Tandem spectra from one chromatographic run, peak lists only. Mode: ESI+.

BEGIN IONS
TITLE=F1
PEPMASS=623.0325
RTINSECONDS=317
289.9462 7
290.9263 7
291.9379 7
331.9491 11
351.9631 8
373.9624 6
393.9709 21
413.9794 14
415.9735 12
455.9834 17
457.9887 7
475.9933 21
477.9864 36
478.9829 5
540.0042 100
541.0055 13
558.0167 32
623.0327 94
END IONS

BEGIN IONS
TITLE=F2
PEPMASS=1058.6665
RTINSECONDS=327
201.1625 2
381.3105 2
383.3314 2
441.3326 12
442.3351 5
459.3415 4
504.3121 10
505.3151 4
506.3273 100
507.3321 31
508.3277 10
522.2892 2
524.3414 7
525.3469 3
539.3008 2
544.2766 2
546.3198 2
564.3300 3
END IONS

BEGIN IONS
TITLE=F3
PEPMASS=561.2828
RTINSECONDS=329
126.0216 9
142.9377 100
148.0023 88
161.1291 5
215.1774 9
250.1019 6
381.2970 9
383.3284 5
441.3390 11
506.3248 13
507.3299 6
526.2997 17
528.3093 63
529.3204 6
544.2851 9
546.3190 9
559.2720 7
561.2828 18
END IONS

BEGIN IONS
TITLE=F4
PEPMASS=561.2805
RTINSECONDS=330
142.9370 100
148.0034 55
175.1522 4
215.1733 4
257.2267 4
378.1788 4
406.2047 4
439.3193 4
441.3331 10
442.3493 4
506.3287 10
526.2972 17
528.3072 41
529.3199 5
544.2873 4
546.3255 8
559.2529 6
561.2823 22
END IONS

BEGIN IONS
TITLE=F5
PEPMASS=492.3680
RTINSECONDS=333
124.9975 8
157.1015 8
161.1312 6
163.0969 8
184.0750 100
201.1676 7
217.1624 7
227.1796 7
251.1739 8
253.1661 7
269.1904 7
321.2464 10
339.2609 11
379.3008 14
397.3048 12
415.3161 15
456.3395 7
457.3517 7
END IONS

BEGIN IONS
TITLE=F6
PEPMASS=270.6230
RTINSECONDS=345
136.9338 21
149.0829 6
154.9434 18
167.0353 8
172.9139 8
172.9482 18
187.1434 7
190.9625 100
192.9490 12
208.9544 6
208.9754 6
210.9601 8
216.0029 11
228.9769 70
229.9922 8
246.9879 13
254.1080 9
268.2941 8
END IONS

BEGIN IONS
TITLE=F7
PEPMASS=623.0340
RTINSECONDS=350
287.9494 6
289.9408 9
331.9558 17
333.9515 8
351.9533 7
373.9592 7
393.9746 29
413.9777 17
415.9689 20
455.9868 21
457.9883 7
475.9926 25
477.9879 47
478.9840 8
540.0085 93
541.0079 13
558.0142 34
623.0312 100
END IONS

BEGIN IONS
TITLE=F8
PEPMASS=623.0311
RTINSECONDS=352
297.1223 90
298.1252 12
299.1348 8
331.9517 12
339.1703 42
351.9601 8
393.9714 19
413.9744 15
415.9731 14
455.9847 21
457.9825 7
475.9921 17
477.9896 33
540.0077 99
541.0162 11
558.0171 36
583.2539 28
623.0321 100
END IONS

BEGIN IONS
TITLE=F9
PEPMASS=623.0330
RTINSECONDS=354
297.1231 77
298.1252 11
331.9537 10
339.1712 19
351.9580 7
353.9479 7
393.9700 19
413.9775 14
415.9641 14
455.9839 20
475.9937 28
477.9900 34
540.0062 94
541.0081 12
558.0189 29
583.2527 20
584.2551 7
623.0338 100
END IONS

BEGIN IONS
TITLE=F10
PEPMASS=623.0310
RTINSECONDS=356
125.9911 8
287.9443 7
297.1188 19
311.9472 7
331.9543 11
339.1619 6
351.9544 13
393.9682 25
413.9794 9
415.9630 12
455.9901 14
457.9832 9
475.9978 25
477.9871 38
540.0070 100
541.0046 13
558.0161 33
623.0295 100
END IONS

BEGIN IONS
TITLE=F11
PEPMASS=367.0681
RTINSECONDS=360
152.0619 14
153.0685 20
184.0660 7
215.0216 6
228.0950 12
229.1046 7
233.0333 19
245.0416 6
248.9814 41
251.0411 18
266.9915 16
288.9945 14
325.0130 24
327.0768 100
328.0799 24
343.0232 24
344.0219 9
361.0368 7
END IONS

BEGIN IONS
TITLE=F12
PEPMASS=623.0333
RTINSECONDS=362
248.9819 6
287.9496 7
289.9420 7
291.9434 7
331.9540 10
351.9579 9
373.9713 6
393.9704 25
413.9763 23
415.9677 22
455.9834 24
457.9831 8
475.9923 24
477.9908 44
540.0062 95
541.0101 12
558.0168 44
623.0321 100
END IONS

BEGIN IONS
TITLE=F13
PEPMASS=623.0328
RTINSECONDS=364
289.9383 8
290.9300 6
291.9395 7
292.9234 6
329.9575 7
331.9558 10
333.9484 7
393.9635 21
413.9747 16
415.9737 15
455.9839 19
475.9934 18
477.9872 36
478.9862 7
540.0078 100
541.0158 12
558.0180 31
623.0320 87
END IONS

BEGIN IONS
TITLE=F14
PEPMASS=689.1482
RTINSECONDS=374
124.9877 2
184.0333 6
184.0732 100
185.0712 5
187.0810 2
342.0993 3
349.0566 13
350.0322 4
350.0663 4
361.2766 5
363.0722 35
364.0751 4
365.0780 4
365.1349 8
366.1367 2
367.0450 2
571.3253 2
622.0299 2
END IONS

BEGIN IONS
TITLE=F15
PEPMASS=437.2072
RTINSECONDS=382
149.0247 10
195.0107 23
204.0188 13
241.0002 39
251.0768 10
259.0112 13
271.0833 33
283.0834 12
297.0616 100
298.0654 12
315.0724 38
353.1250 49
371.0099 25
371.1370 11
389.0237 15
409.1865 31
427.0689 23
427.1924 10
END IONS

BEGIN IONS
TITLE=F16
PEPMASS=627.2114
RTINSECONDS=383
240.1272 2
241.2347 2
245.0779 2
253.0129 2
268.2284 7
297.0614 6
301.1376 100
302.1438 17
315.0702 4
342.1602 2
347.2182 2
348.9965 2
349.0593 11
350.0653 3
389.0231 2
401.0284 2
623.9852 2
624.0298 6
END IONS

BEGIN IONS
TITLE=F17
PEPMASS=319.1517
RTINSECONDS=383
149.0457 17
160.9911 7
167.0623 11
195.0080 12
199.0259 14
204.9731 8
215.0196 19
217.0494 7
240.9999 28
253.0724 19
259.0133 20
271.0812 100
272.0864 9
279.0611 10
289.0987 12
297.0644 50
299.0682 7
315.0817 22
END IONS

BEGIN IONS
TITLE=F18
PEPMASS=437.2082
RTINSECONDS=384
157.0857 15
204.9855 13
241.0029 33
253.0803 10
271.0852 25
283.0849 14
297.0631 100
298.0793 11
301.1414 31
315.0750 38
316.0749 11
353.1205 26
371.0029 17
371.1343 10
389.0193 14
409.1810 25
427.0660 19
428.0663 10
END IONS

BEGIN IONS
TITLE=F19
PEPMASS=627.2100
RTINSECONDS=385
125.9933 2
149.0281 2
184.0746 8
253.0294 2
268.2234 2
297.0589 3
301.0439 2
301.1385 100
302.1406 23
303.1466 2
342.1685 3
349.0126 4
349.0564 18
350.0631 6
350.2355 2
382.2293 2
624.0249 7
625.0677 3
END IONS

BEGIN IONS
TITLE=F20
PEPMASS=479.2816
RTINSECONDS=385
95.0816 9
107.0834 8
109.0996 5
135.1160 7
149.1273 9
157.1037 5
159.1100 5
161.0951 14
161.1341 17
173.0967 7
175.1134 10
189.1637 10
199.1411 5
245.2253 29
297.2210 5
301.1369 7
381.3125 100
382.3152 34
END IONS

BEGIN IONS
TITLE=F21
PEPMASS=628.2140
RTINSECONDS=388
181.1273 1
184.0706 4
219.1873 2
296.9248 2
301.1397 100
302.1392 14
303.1419 4
304.1597 2
349.0608 13
349.2796 2
350.0502 2
350.0710 4
351.2086 2
367.0748 2
538.2518 3
626.3127 2
END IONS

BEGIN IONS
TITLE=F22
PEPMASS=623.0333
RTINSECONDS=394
269.9300 5
289.9463 8
290.9205 6
301.1394 10
331.9546 11
351.9561 11
353.9582 8
393.9697 24
413.9750 13
415.9635 10
455.9855 20
475.9977 23
477.9843 38
478.9819 6
540.0082 100
541.0104 13
558.0165 29
623.0298 90
END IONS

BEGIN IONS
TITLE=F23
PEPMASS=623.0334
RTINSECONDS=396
287.9498 8
289.9466 7
301.1411 6
331.9575 13
351.9543 8
353.9594 6
393.9687 21
395.9606 5
413.9780 15
415.9724 13
455.9856 21
475.9914 24
477.9869 36
540.0074 100
541.0066 10
557.9460 6
558.0200 32
623.0309 85
END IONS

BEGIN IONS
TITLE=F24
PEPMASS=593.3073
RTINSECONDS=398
151.0383 3
184.0842 3
185.0712 4
241.1297 4
245.0684 5
255.0647 4
301.0347 4
301.1375 47
302.1153 5
302.1450 14
311.1962 3
312.1973 4
312.2623 4
315.1562 100
316.1653 19
317.1591 4
523.2486 9
536.1943 7
END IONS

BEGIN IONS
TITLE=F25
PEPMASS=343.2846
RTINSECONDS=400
124.9987 8
157.0699 4
184.0705 100
185.0296 5
185.0827 5
198.0776 4
229.1063 6
233.0317 5
236.2339 17
250.2231 7
251.0429 5
264.2693 31
265.2624 9
285.2845 5
301.1378 19
327.0164 6
327.0759 22
341.2615 8
END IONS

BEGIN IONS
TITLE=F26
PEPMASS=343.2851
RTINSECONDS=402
184.0731 100
185.0780 6
233.0346 6
236.1844 6
236.2346 16
250.2480 12
264.2499 24
265.2642 12
301.1030 5
301.1417 23
327.0757 30
328.0815 8
END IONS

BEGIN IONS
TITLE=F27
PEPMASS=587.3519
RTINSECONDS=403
137.0463 3
158.9682 3
159.1060 3
166.0833 3
196.9124 3
221.1577 4
245.0704 3
301.1382 100
302.1432 24
303.1463 6
309.1388 4
309.2025 63
310.1839 11
310.2070 11
311.2277 5
320.1592 3
END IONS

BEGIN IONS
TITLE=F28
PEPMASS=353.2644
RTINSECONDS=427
95.0833 2
98.9828 3
104.1090 1
124.9977 16
183.9971 1
184.0722 100
185.0727 7
186.0767 2
236.2375 9
237.2376 2
250.2445 3
264.2672 19
265.2502 2
265.2738 3
266.2804 2
267.1274 1
284.2967 2
326.0135 1
END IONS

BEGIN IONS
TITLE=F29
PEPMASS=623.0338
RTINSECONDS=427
289.9405 9
291.9464 8
331.9525 11
373.9579 8
393.9666 23
395.9672 7
413.9645 15
415.9686 16
455.9858 23
457.9831 8
475.9460 7
475.9911 26
477.9885 43
539.8845 7
540.0073 100
541.0114 11
558.0184 34
623.0289 92
END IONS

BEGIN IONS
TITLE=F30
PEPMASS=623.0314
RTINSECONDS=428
206.9657 7
269.9352 9
287.9431 7
289.9409 8
291.9390 7
301.1350 8
331.9507 21
393.9700 30
413.9728 17
415.9659 22
455.9838 24
475.9941 26
477.9871 42
478.9716 8
540.0062 100
541.0123 12
558.0134 40
623.0330 90
END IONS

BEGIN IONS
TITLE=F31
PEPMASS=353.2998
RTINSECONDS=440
97.0993 1
98.9809 1
109.1084 1
124.9970 5
184.0727 100
185.0775 6
236.2396 15
237.2363 3
250.2502 5
256.2671 3
264.2119 3
264.2689 21
265.2638 6
266.2798 3
280.2501 2
284.2983 1
END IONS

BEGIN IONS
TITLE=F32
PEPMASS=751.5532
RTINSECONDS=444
125.0001 5
146.9833 12
184.0731 100
185.0788 6
220.1555 2
270.9800 2
307.2982 3
330.2749 2
361.2172 2
361.2686 7
568.5049 21
569.5147 7
570.5122 7
692.4198 4
692.5011 9
693.4987 5
694.5016 3
695.5369 3
END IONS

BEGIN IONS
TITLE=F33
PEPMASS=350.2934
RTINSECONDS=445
124.9958 8
184.0714 100
185.0586 2
185.0841 3
219.2157 2
236.2335 15
237.2431 2
250.1661 3
250.2234 3
250.2541 23
251.2585 3
264.2680 18
265.2296 2
265.2598 4
284.2998 2
314.3008 2
END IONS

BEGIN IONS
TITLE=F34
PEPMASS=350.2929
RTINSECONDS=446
95.0686 2
124.9975 6
184.0707 100
185.0244 2
185.0634 4
190.1434 2
236.1742 2
236.2371 15
237.2233 2
250.2516 15
251.2432 3
256.2524 3
264.2679 18
265.2701 4
266.2723 3
335.1593 2
END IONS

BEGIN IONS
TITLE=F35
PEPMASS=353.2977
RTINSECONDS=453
124.9946 6
158.9620 2
184.0719 100
185.0767 12
222.2233 2
236.1987 2
236.2403 10
250.2038 2
250.2422 4
251.2504 4
256.2440 3
264.2299 3
264.2694 15
265.2711 5
266.2658 2
END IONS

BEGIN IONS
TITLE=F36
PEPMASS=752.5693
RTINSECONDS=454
146.9777 10
149.0641 3
184.0727 100
185.0656 7
186.0802 3
361.2675 8
362.2772 4
568.5023 16
569.4815 5
569.5255 6
570.4929 6
570.5220 7
571.4976 3
692.4839 8
693.4786 3
693.5159 3
694.5181 7
695.5252 6
END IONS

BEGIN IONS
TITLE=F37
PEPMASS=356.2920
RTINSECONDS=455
184.0727 100
185.0742 6
250.2435 32
251.2460 5
264.2610 15
END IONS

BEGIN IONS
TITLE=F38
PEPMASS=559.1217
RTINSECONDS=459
162.0617 1
184.0728 1
185.0788 1
223.0620 2
224.0666 1
225.0327 1
226.0360 1
227.0186 1
286.9836 1
299.0481 1
300.0610 1
301.0572 4
341.2013 1
355.0797 1
356.0650 1
357.0089 1
357.0596 1
559.1281 100
END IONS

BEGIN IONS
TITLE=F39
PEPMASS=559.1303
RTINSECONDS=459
98.9780 1
107.0166 1
158.9608 1
184.0660 1
225.0439 2
281.0540 1
285.0075 1
286.0090 1
286.9918 1
299.0613 2
301.0640 1
305.0074 1
328.2264 1
358.0699 1
374.9965 1
497.2735 1
559.1287 100
END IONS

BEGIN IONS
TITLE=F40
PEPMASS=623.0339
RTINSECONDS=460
287.9473 6
331.9554 18
351.9577 10
353.9565 9
391.9737 9
393.9671 37
413.9674 21
415.9722 17
455.9577 7
455.9899 28
475.9869 27
476.9917 6
477.9913 34
540.0073 91
541.0041 11
558.0182 36
559.0220 6
623.0314 100
END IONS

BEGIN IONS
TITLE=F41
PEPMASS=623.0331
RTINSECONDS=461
287.9479 7
289.9423 12
290.9296 8
331.9491 12
333.9541 10
393.9689 25
395.9661 7
413.9728 12
415.9748 16
455.9805 18
457.9866 9
475.9945 22
477.9906 29
539.9356 9
540.0082 87
541.0139 13
558.0124 30
623.0336 100
END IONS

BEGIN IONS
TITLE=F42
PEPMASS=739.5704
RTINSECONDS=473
146.9804 36
184.0711 100
185.0761 7
215.1741 12
339.2509 7
354.1678 6
464.2166 6
464.2829 19
465.2775 7
556.5054 76
557.4572 8
557.5071 27
558.5149 9
680.3715 6
680.5019 50
681.4988 23
682.5308 7
739.5735 16
END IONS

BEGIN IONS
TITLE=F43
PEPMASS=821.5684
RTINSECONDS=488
146.9835 14
164.9925 10
184.0718 100
185.0776 12
232.9171 6
570.4243 8
570.5170 68
571.5087 14
572.5273 7
649.4797 7
694.4338 10
694.5175 58
695.5226 33
696.5113 15
753.5798 42
754.5601 17
754.6088 23
755.5724 8
END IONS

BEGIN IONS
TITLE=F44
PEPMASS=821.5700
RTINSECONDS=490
135.0012 6
146.9383 7
146.9813 36
184.0723 100
216.9258 8
570.4298 11
570.5254 51
571.4668 7
571.5182 25
572.5229 9
677.5238 6
694.3674 6
694.4283 15
694.5096 65
695.5142 30
696.5391 10
753.5879 54
754.5897 45
END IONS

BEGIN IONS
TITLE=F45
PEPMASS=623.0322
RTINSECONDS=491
269.9370 11
289.9415 11
291.9367 18
329.9532 10
331.9524 17
333.9526 11
352.9410 9
393.9611 28
413.9689 19
415.9717 21
455.9833 26
457.9898 10
475.9919 27
477.9928 44
540.0080 100
540.9924 17
558.0134 38
623.0263 72
END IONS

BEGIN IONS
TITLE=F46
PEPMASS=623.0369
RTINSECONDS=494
289.9417 11
291.9373 11
331.9563 25
373.9628 9
393.9709 23
395.9688 11
411.9899 11
413.9582 9
415.9706 11
416.9722 11
455.9875 15
475.9933 34
477.9796 52
540.0051 85
541.0013 14
558.0206 38
559.0140 10
623.0366 100
END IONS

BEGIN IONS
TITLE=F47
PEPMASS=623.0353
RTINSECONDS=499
267.9373 9
287.9566 9
289.9399 10
292.9287 9
331.9567 9
333.9514 8
351.9597 8
393.9728 23
413.9774 14
415.9691 18
455.9821 20
457.9815 17
475.9940 27
477.9902 45
540.0063 100
541.0085 12
558.0107 30
623.0311 70
END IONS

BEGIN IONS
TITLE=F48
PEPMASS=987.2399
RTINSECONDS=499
146.9813 13
184.0713 7
226.9428 8
299.0479 8
514.8860 6
649.5149 12
694.5152 10
695.5420 9
753.5936 15
754.5821 10
755.5789 6
782.5090 11
782.5432 10
782.5887 7
783.5481 9
985.0662 6
985.2347 100
987.2429 60
END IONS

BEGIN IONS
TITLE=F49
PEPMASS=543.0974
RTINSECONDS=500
104.1060 2
135.0021 3
158.9646 2
184.0725 2
200.9500 10
226.9377 2
252.8748 1
301.0632 2
311.2618 1
418.0079 1
419.9673 1
543.0974 100
END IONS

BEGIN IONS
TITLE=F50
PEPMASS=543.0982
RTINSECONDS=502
104.1129 4
158.9348 3
167.0659 3
167.1471 3
185.0781 2
200.9557 7
256.2567 6
283.2457 3
540.5387 3
543.0974 100
END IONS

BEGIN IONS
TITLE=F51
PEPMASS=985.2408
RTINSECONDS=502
146.9843 16
158.9579 8
184.0780 9
226.0465 9
226.9491 12
299.0577 13
359.0300 13
404.9224 8
694.5079 18
711.5577 9
723.4880 8
753.5677 18
753.6235 8
754.5986 13
780.5742 8
782.5505 18
832.5915 9
985.2365 100
END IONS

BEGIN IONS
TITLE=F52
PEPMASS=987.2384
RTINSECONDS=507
146.9848 8
200.9485 7
226.9545 7
378.9144 6
570.5222 7
582.8623 6
599.5157 5
694.5060 13
721.4733 9
723.4532 5
723.4890 9
753.5396 5
780.5643 6
782.4933 13
782.5624 21
985.1074 9
985.2413 100
987.2413 79
END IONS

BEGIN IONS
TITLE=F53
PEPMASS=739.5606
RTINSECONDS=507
146.9794 14
184.0731 100
185.0762 5
186.0799 5
200.9426 4
226.9522 4
464.2889 5
465.2661 4
556.4574 5
556.5082 16
570.4834 5
680.4913 9
681.4496 4
681.5040 5
683.4863 3
694.4958 4
694.5297 6
695.5253 4
END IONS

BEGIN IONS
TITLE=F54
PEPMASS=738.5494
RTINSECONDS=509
126.0180 2
146.9796 5
184.0729 51
185.0750 6
186.0772 4
187.0816 3
200.9588 2
226.9515 2
464.2846 2
484.3150 2
556.4690 2
556.5129 5
557.5103 3
570.5138 3
680.4890 5
694.4521 2
694.4851 2
738.5491 100
END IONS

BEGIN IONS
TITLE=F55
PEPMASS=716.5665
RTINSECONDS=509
125.0005 2
174.9527 2
184.0720 100
185.0756 5
252.2668 16
253.2521 3
253.2749 4
264.2670 66
265.2688 14
272.2567 4
282.2788 10
506.4886 4
507.4895 2
518.4789 7
519.5005 3
520.5092 3
536.5092 3
698.5532 2
END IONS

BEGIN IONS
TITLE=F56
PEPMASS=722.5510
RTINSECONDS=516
98.9841 1
184.0707 19
185.0685 1
186.0757 1
200.9534 2
203.0509 1
226.9482 1
244.9659 1
301.1443 1
310.9174 1
312.9624 1
385.2676 2
542.4852 3
543.4907 2
560.4936 2
666.4877 2
720.5385 1
722.5527 100
END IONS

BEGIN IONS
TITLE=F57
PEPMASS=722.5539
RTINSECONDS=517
184.0718 3
200.9549 1
542.4739 1
560.5032 1
722.5536 100
END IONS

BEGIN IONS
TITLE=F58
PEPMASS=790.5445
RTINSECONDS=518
124.9989 2
135.0049 2
146.9815 4
147.9993 2
184.0721 64
185.0739 8
186.0743 2
649.5091 3
722.3585 3
722.4383 7
722.5512 100
723.3588 2
723.5546 47
724.4081 2
724.5628 10
725.5663 2
731.4986 3
786.5989 2
END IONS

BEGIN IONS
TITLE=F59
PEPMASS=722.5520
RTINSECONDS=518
184.0737 1
203.0511 1
542.4840 1
560.5006 1
722.5524 100
END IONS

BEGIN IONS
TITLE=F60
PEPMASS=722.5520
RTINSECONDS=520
184.0718 1
542.4940 1
560.4977 1
722.5516 100
END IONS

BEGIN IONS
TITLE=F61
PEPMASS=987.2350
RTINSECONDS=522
146.9748 4
216.9196 4
226.9551 7
357.0582 6
446.9241 5
582.8675 4
694.5164 8
722.5497 17
723.5537 15
724.5507 6
753.5759 5
780.5434 5
782.5056 8
782.5685 13
783.5412 4
985.0627 8
985.2345 100
987.2355 64
END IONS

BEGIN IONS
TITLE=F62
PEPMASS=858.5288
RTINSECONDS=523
146.9787 5
184.0741 15
200.9519 12
207.9896 5
216.9195 6
242.9451 5
284.9156 5
305.9782 5
336.9252 6
404.9065 5
441.2941 5
675.4818 6
675.5338 9
722.3995 7
722.5568 100
723.4329 10
723.5510 47
724.5561 18
END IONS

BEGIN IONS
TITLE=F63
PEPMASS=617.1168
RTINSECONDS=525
134.9909 1
216.9200 2
223.0683 1
224.0502 1
225.0464 1
299.0492 2
300.0654 1
301.0604 2
301.0863 1
355.0507 1
357.0719 1
370.7191 1
378.3616 1
477.9821 1
539.9248 1
539.9951 1
615.3969 1
617.1146 100
END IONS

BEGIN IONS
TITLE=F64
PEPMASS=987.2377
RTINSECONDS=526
226.9529 15
301.0508 4
378.9009 6
506.0848 4
722.5125 6
722.5587 6
723.5212 5
723.5741 6
754.5736 4
780.5404 9
782.5018 7
782.5558 13
783.5268 6
783.5849 7
984.9073 4
985.0374 5
985.2337 96
987.2338 100
END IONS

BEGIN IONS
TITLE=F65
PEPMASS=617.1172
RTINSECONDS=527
216.9188 1
223.0398 1
223.0627 1
224.0609 1
225.0311 1
225.0545 1
226.0478 1
227.0177 1
299.0619 1
300.0621 1
301.0569 2
302.0556 2
355.0698 1
357.0591 1
358.0712 1
617.1180 100
END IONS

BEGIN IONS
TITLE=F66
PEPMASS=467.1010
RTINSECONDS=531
135.0032 2
184.0812 1
184.8863 1
467.1015 100
END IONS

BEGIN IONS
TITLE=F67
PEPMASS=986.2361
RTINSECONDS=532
146.9784 5
169.0645 4
226.9560 8
239.0911 8
299.0541 5
301.0601 5
359.0305 4
415.0286 4
431.0995 4
666.4968 7
722.5532 4
723.5031 4
725.5353 5
725.5673 8
780.5696 7
782.5423 6
832.5921 4
986.2321 100
END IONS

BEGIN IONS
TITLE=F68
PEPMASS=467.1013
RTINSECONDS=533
135.0063 4
158.9676 2
189.0177 2
204.0514 2
209.9687 2
333.1254 2
467.1043 100
END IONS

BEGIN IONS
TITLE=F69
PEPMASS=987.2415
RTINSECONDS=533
146.9807 7
226.9560 6
239.0901 3
240.0946 4
310.9322 4
354.8977 3
666.4951 4
667.4769 3
721.4764 3
725.4808 3
725.5564 8
753.5607 3
780.5718 3
782.5612 8
783.5532 3
985.0400 6
985.2399 93
987.2382 100
END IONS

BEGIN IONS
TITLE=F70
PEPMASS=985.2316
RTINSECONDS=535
146.9810 6
158.9677 6
168.0505 6
200.9545 8
226.9564 7
239.0932 10
299.0607 10
301.0612 7
355.0550 11
356.0779 9
359.0224 6
360.0378 7
429.0816 6
430.0911 6
666.4845 6
725.5583 11
782.5550 10
985.2370 100
END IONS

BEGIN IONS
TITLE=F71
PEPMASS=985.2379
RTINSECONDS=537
146.9819 5
226.9459 5
239.0965 7
240.0889 6
241.0946 5
299.0630 10
355.0670 10
356.0730 6
359.0290 7
359.9935 5
360.0252 5
429.0937 5
430.0944 5
723.4932 5
725.5551 10
780.5560 6
782.5513 5
985.2393 100
END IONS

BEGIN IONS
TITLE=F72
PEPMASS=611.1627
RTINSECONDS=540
134.9979 4
158.9668 4
174.9493 5
200.9509 57
201.9240 4
216.9274 7
226.9530 6
264.2669 5
270.9739 5
283.2374 6
283.2621 5
318.0013 4
527.0059 4
544.2178 7
544.2562 26
545.2731 6
546.5880 4
611.1604 100
END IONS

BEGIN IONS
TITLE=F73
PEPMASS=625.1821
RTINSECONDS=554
216.9230 5
218.9184 5
226.9522 8
289.9424 7
290.9328 9
352.9279 5
395.9625 7
413.9851 5
415.9739 7
475.9890 10
477.9832 11
478.9929 5
539.9363 6
539.9977 22
540.9989 7
622.0252 100
623.0390 35
625.1810 22
END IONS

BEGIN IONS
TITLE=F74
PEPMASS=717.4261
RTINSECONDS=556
164.1186 5
164.9220 12
184.0679 8
193.1505 8
200.9582 6
216.9238 8
226.9454 11
228.1449 11
232.8992 10
242.9372 9
243.1351 6
323.1504 5
378.9190 10
441.2106 17
497.2813 100
498.1911 7
498.2791 22
717.4346 13
END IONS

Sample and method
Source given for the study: animalia
Instrument: maXis
Preparation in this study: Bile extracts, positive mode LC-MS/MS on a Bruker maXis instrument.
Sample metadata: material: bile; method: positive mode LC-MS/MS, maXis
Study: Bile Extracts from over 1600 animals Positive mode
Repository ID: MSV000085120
